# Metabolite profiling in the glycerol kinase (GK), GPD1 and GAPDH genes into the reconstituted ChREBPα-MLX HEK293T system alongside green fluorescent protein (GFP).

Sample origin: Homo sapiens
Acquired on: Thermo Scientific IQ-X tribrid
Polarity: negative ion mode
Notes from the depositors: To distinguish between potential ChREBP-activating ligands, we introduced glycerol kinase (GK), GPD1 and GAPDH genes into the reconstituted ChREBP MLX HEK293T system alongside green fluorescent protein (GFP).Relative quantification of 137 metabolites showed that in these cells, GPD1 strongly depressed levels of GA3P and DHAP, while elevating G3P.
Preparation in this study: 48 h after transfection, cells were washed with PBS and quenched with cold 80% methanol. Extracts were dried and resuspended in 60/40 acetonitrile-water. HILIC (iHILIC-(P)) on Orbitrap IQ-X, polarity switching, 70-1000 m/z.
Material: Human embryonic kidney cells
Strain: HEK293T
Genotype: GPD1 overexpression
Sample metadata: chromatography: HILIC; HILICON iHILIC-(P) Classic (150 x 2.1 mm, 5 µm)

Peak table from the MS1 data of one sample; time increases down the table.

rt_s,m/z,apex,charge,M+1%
663,362.084,2.0e4,-,-
663,87.045,1.7e4,-,-
663,116.900,1.4e4,-,-
669,208.934,8.0e4,-,-
669,121.029,7.5e4,-,-
669,210.931,3.1e4,-,-
669,176.843,2.8e4,-,-
669,232.924,2.5e4,-,-
669,286.912,2.0e4,-,-
669,178.843,1.9e4,-,-
669,235.953,1.6e4,-,-
670,124.007,3.6e4,-,-
670,174.041,3.1e4,-,-
670,97.029,1.7e4,-,-
672,180.840,1.7e4,-,-
674,101.024,1.1e5,-,-
674,121.041,1.1e5,-,-
675,112.985,1.6e5,-,-
675,116.928,1.3e5,-,-
675,195.905,4.2e4,1,9
675,117.929,1.4e4,-,-
675,134.925,1.2e4,-,-
677,272.883,4.7e4,-,-
677,71.014,2.0e4,-,-
677,192.911,1.5e4,-,-
678,102.019,8.3e4,1,4
678,114.902,4.4e4,-,-
678,96.977,3.5e4,-,-
678,209.009,2.5e4,-,-
678,172.025,1.4e4,-,-
680,98.967,1.2e5,-,-
680,80.965,8.1e4,-,-
680,116.035,4.7e4,-,-
680,220.887,1.7e4,-,-
680,112.055,1.5e4,-,-
682,112.937,1.5e5,-,-
682,173.957,1.3e4,-,-
682,138.941,1.3e4,-,-
683,132.868,3.1e4,-,-
683,134.865,2.4e4,-,-
683,128.072,1.3e4,-,-
685,154.062,1.3e4,-,-
686,172.958,1.3e5,-,-
686,96.971,1.6e4,-,-
686,116.900,1.6e4,-,-
686,236.861,1.5e4,-,-
688,154.947,3.0e4,-,-
688,224.165,1.4e4,-,-
690,94.993,9.1e4,-,-
690,170.997,2.9e4,-,-
690,309.170,1.3e4,-,-
691,473.038,5.4e4,-,-
691,236.015,3.4e4,-,-
691,204.034,2.7e4,-,-
691,123.902,2.4e4,-,-
694,89.021,2.0e4,-,-
694,116.900,1.5e4,-,-
696,380.029,1.8e4,-,-
697,110.025,1.5e5,1,6
697,679.087,1.4e5,1,30
697,641.131,1.4e5,1,27
697,128.527,1.4e5,-,-
697,146.046,1.2e5,1,5
697,284.041,8.8e4,1,12
697,172.061,8.6e4,1,8
697,663.112,7.6e4,1,23
697,173.009,7.1e4,1,8
697,342.044,5.8e4,1,14
697,137.532,4.1e4,-,-
697,196.061,4.0e4,-,-
697,80.015,3.8e4,-,-
697,75.513,3.5e4,-,-
697,80.017,3.1e4,-,-
697,75.514,2.8e4,-,-
697,150.522,2.5e4,-,-
697,586.217,2.4e4,1,22
697,258.062,2.3e4,-,-
697,107.522,1.8e4,-,-
697,129.029,1.3e4,-,-
699,358.018,1.2e5,1,12
699,302.035,7.9e4,-,-
699,419.987,6.5e4,1,27
699,320.044,4.2e4,-,-
699,424.036,2.3e4,-,-
699,717.042,2.2e4,1,24
699,701.068,2.1e4,-,-
700,395.974,1.6e4,-,-
707,101.024,1.1e5,-,-
707,131.082,1.0e5,-,-
708,84.009,2.2e4,-,-
710,82.030,3.6e4,-,-
710,116.899,1.5e4,-,-
713,95.980,6.2e4,-,-
713,124.007,2.6e4,-,-
713,119.976,2.1e4,-,-
713,144.030,1.5e4,-,-
716,96.977,3.4e4,-,-
716,173.957,1.5e4,-,-
720,159.114,3.0e4,-,-
720,505.979,2.5e4,-,-
721,95.980,6.6e4,-,-
721,96.977,3.5e4,-,-
721,232.924,2.0e4,-,-
723,134.047,1.5e5,-,-
723,111.020,4.2e4,-,-
723,132.868,1.8e4,-,-
723,116.900,1.5e4,-,-
726,236.861,1.9e4,-,-
726,72.009,1.3e4,-,-
728,126.031,5.5e4,-,-
729,522.103,2.1e4,-,-
731,116.928,1.0e5,-,-
731,99.009,1.4e4,-,-
732,224.165,2.0e4,-,-
732,116.900,1.6e4,-,-
734,134.047,1.6e5,-,-
734,220.887,2.5e4,-,-
739,208.934,7.4e4,-,-
739,286.912,1.6e4,-,-
740,485.198,2.1e4,1,27
742,272.883,4.5e4,-,-
742,195.905,4.2e4,1,8
742,133.014,3.9e4,-,-
742,173.009,2.6e4,-,-
742,129.019,2.2e4,-,-
742,96.960,1.6e4,-,-
742,314.803,1.6e4,-,-
742,192.911,1.5e4,-,-
742,88.988,1.3e4,-,-
742,196.903,1.2e4,-,-
744,118.942,1.6e5,-,-
744,265.147,1.2e5,1,12
744,165.019,8.6e4,-,-
744,276.847,7.2e4,-,-
744,158.925,3.6e4,-,-
744,170.997,3.4e4,-,-
744,260.873,3.0e4,-,-
744,103.999,1.9e4,-,-
744,298.829,1.6e4,-,-
744,240.896,1.5e4,-,-
744,272.150,1.4e4,-,-
745,210.931,3.3e4,-,-
745,235.953,1.8e4,-,-
748,116.900,1.3e4,-,-
756,319.063,6.0e4,-,-
756,223.088,1.5e4,-,-
756,230.075,1.3e4,-,-
758,145.101,8.2e4,1,12
758,169.098,7.9e4,1,9
758,313.185,7.6e4,1,13
758,329.159,4.8e4,1,13
758,146.095,3.7e4,-,-
758,145.091,2.1e4,-,-
758,154.062,2.0e4,-,-
759,308.186,2.1e4,-,-
759,201.064,1.5e4,-,-
761,237.124,6.7e4,-,-
761,258.171,2.0e4,1,16
761,309.170,2.0e4,1,21
761,327.181,1.8e4,-,-
761,170.082,1.6e4,-,-
762,134.047,1.5e5,-,-
762,239.140,2.9e4,-,-
762,293.175,1.6e4,-,-
762,135.030,1.5e4,-,-
767,210.931,1.3e4,-,-
769,318.858,1.2e5,-,-
769,158.925,3.9e4,-,-
769,208.934,3.7e4,-,-
769,119.976,2.9e4,-,-
769,356.813,1.3e4,-,-
770,172.958,1.4e5,-,-
770,116.899,1.3e4,-,-
774,102.019,8.0e4,-,-
774,154.947,3.9e4,-,-
778,195.086,2.4e4,-,-
778,181.071,1.8e4,-,-
778,174.101,1.4e4,-,-
778,385.171,1.3e4,-,-
780,211.060,4.1e4,1,8
780,156.078,2.2e4,-,-
783,116.899,1.6e4,-,-
785,96.977,3.4e4,-,-
786,306.171,1.3e4,1,17
788,272.883,1.7e4,-,-
789,134.047,1.5e5,-,-
789,194.906,1.1e5,-,-
789,195.905,1.9e4,-,-
796,126.031,5.1e4,1,7
796,187.120,5.1e4,1,8
799,95.980,6.3e4,-,-
802,134.047,1.6e5,-,-
802,116.900,1.3e4,-,-
804,248.973,6.1e4,-,-
804,126.031,5.5e4,-,-
806,102.019,7.8e4,-,-
809,398.824,3.7e4,-,-
809,209.893,1.6e4,-,-
810,119.976,2.1e4,-,-
812,126.031,4.9e4,-,-
814,101.024,1.0e5,-,-
815,96.977,3.7e4,-,-
815,75.009,3.6e4,-,-
817,119.976,3.1e4,-,-
820,126.031,5.4e4,-,-
820,101.061,1.9e4,-,-
820,116.900,1.3e4,-,-
822,91.040,3.1e4,-,-
822,172.970,1.9e4,-,-
823,119.976,2.6e4,-,-
823,94.984,1.5e4,-,-
825,102.019,7.8e4,-,-
828,134.047,1.6e5,-,-
828,123.045,2.2e4,-,-
830,123.056,1.5e4,-,-
833,116.899,1.3e4,-,-
836,94.983,2.6e4,-,-
836,91.022,2.2e4,-,-
838,126.031,5.8e4,-,-
838,171.077,1.5e4,-,-
838,178.840,1.4e4,-,-
840,102.019,7.7e4,-,-
840,154.960,1.3e4,-,-
841,96.977,3.5e4,-,-
844,101.024,1.0e5,-,-
844,129.019,1.4e4,-,-
846,178.843,2.7e4,-,-
849,102.020,7.3e4,-,-
851,96.977,3.5e4,-,-
854,120.972,2.5e4,-,-
856,94.030,2.0e4,-,-
857,94.993,2.2e5,-,-
857,134.047,1.6e5,-,-
857,101.024,1.0e5,-,-
857,126.031,5.3e4,-,-
857,166.054,4.2e4,-,-
857,212.075,2.2e4,-,-
857,133.052,1.6e4,-,-
859,102.019,7.4e4,-,-
859,176.843,3.6e4,-,-
861,119.976,3.8e4,-,-
861,96.977,3.4e4,-,-
862,93.034,2.7e4,-,-
864,95.980,6.0e4,-,-
864,126.031,5.6e4,-,-
864,224.165,3.4e4,-,-
864,236.861,2.8e4,-,-
865,89.027,6.1e4,-,-
867,124.040,3.4e4,-,-
867,140.996,2.8e4,-,-
867,276.853,1.5e4,-,-
867,74.994,1.5e4,-,-
867,129.019,1.2e4,-,-
869,96.977,3.8e4,-,-
872,100.040,3.5e4,-,-
872,95.986,2.1e4,-,-
872,112.999,1.7e4,-,-
872,154.915,1.5e4,-,-
874,160.949,8.5e4,-,-
874,127.015,3.3e4,-,-
874,180.840,2.1e4,-,-
874,198.905,1.8e4,-,-
877,134.047,1.5e5,-,-
877,95.980,5.5e4,-,-
877,72.970,5.4e4,-,-
877,220.887,4.0e4,-,-
877,89.027,3.4e4,-,-
877,96.977,3.3e4,-,-
877,112.055,1.4e4,-,-
878,122.025,2.4e4,-,-
878,260.879,2.2e4,-,-
878,342.825,1.5e4,-,-
878,157.123,1.3e4,-,-
880,326.851,2.1e4,-,-
880,119.976,1.6e4,-,-
880,366.843,1.6e4,-,-
882,432.815,1.4e4,-,-
883,134.985,2.1e4,-,-
885,74.962,2.6e4,-,-
885,101.989,2.1e4,-,-
885,102.990,2.0e4,-,-
885,200.957,1.5e4,-,-
885,118.952,1.3e4,-,-
890,188.928,1.6e4,-,-
891,182.923,1.6e4,-,-
891,220.919,1.3e4,-,-
893,180.926,4.7e4,-,-
893,228.921,4.5e4,-,-
893,190.955,3.7e4,-,-
893,129.017,3.6e4,-,-
893,162.968,3.4e4,-,-
893,246.898,3.2e4,-,-
893,122.973,2.8e4,-,-
893,188.931,2.2e4,-,-
893,352.863,2.2e4,-,-
893,188.949,2.1e4,-,-
893,100.989,2.0e4,-,-
893,294.888,1.8e4,-,-
893,150.962,1.6e4,-,-
893,771.250,1.3e4,-,-
894,253.927,2.2e5,1,4
894,171.960,2.1e5,-,-
894,227.948,1.9e5,1,9
894,314.900,1.7e5,-,-
894,416.899,1.7e5,1,7
894,652.788,1.7e5,1,25
894,164.978,1.5e5,-,-
894,96.988,1.5e5,-,-
894,237.932,1.2e5,-,-
894,272.922,1.2e5,-,-
894,930.688,1.1e5,1,12
894,758.752,1.1e5,1,32
894,480.853,8.2e4,-,-
894,211.953,6.9e4,-,-
894,767.413,6.0e4,-,-
894,202.952,5.1e4,-,-
894,789.403,5.1e4,-,-
894,295.405,5.0e4,-,-
894,633.294,4.6e4,2,66
894,588.835,4.5e4,-,-
894,256.927,4.5e4,-,-
894,908.704,4.4e4,-,-
894,269.958,4.2e4,-,-
894,449.860,3.9e4,-,-
894,620.812,3.8e4,-,-
894,489.853,3.6e4,-,-
894,286.890,3.5e4,-,-
894,138.999,3.1e4,-,-
894,80.012,2.8e4,-,-
894,213.971,2.4e4,-,-
894,362.891,2.4e4,-,-
894,302.920,2.3e4,-,-
894,145.983,2.1e4,-,-
894,196.956,2.1e4,-,-
894,355.901,2.1e4,-,-
894,106.986,2.1e4,-,-
894,726.777,2.0e4,-,-
894,628.828,1.9e4,-,-
894,203.986,1.9e4,-,-
894,751.253,1.8e4,-,-
894,383.889,1.8e4,-,-
894,392.855,1.7e4,-,-
894,319.935,1.7e4,-,-
894,134.973,1.6e4,-,-
894,216.970,1.6e4,-,-
894,246.981,1.6e4,-,-
894,779.760,1.6e4,-,-
894,789.738,1.5e4,-,-
894,360.894,1.5e4,-,-
894,648.117,1.5e4,-,-
894,83.725,1.5e4,-,-
894,692.781,1.4e4,-,-
894,248.895,1.3e4,-,-
896,399.884,1.7e5,-,-
896,771.742,1.6e5,1,23
896,791.739,1.5e5,1,12
896,348.387,1.4e5,2,56
896,368.384,1.4e5,2,56
896,206.950,1.4e5,-,-
896,482.871,1.2e5,-,-
896,343.896,1.1e5,-,-
896,401.369,1.1e5,-,-
896,453.850,1.0e5,-,-
896,465.855,1.0e5,-,-
896,844.721,9.9e4,1,15
896,877.706,9.1e4,1,35
896,683.439,7.2e4,-,-
896,526.828,7.1e4,-,-
896,897.703,6.6e4,1,17
896,754.082,6.1e4,-,-
896,613.298,6.0e4,2,117
896,666.280,5.7e4,2,67
896,802.737,5.7e4,-,-
896,686.276,5.4e4,2,58
896,408.883,5.3e4,-,-
896,864.717,5.1e4,-,-
896,732.091,4.8e4,-,-
896,719.262,4.7e4,2,100
896,739.259,4.5e4,2,56
896,560.316,3.7e4,2,79
896,860.046,3.6e4,-,-
896,696.770,3.6e4,-,-
896,838.056,3.4e4,-,-
896,873.377,3.3e4,-,-
896,673.794,3.3e4,-,-
896,580.312,3.2e4,2,59
896,706.779,3.2e4,-,-
896,335.398,3.1e4,-,-
896,567.829,3.0e4,-,-
896,718.267,2.8e4,-,-
896,792.241,2.7e4,2,66
896,895.367,2.7e4,-,-
896,645.289,2.4e4,-,-
896,812.743,2.3e4,-,-
896,335.930,2.3e4,-,-
896,865.371,2.1e4,-,-
896,229.966,2.1e4,-,-
896,388.887,2.1e4,-,-
896,950.684,2.1e4,-,-
896,356.904,2.0e4,-,-
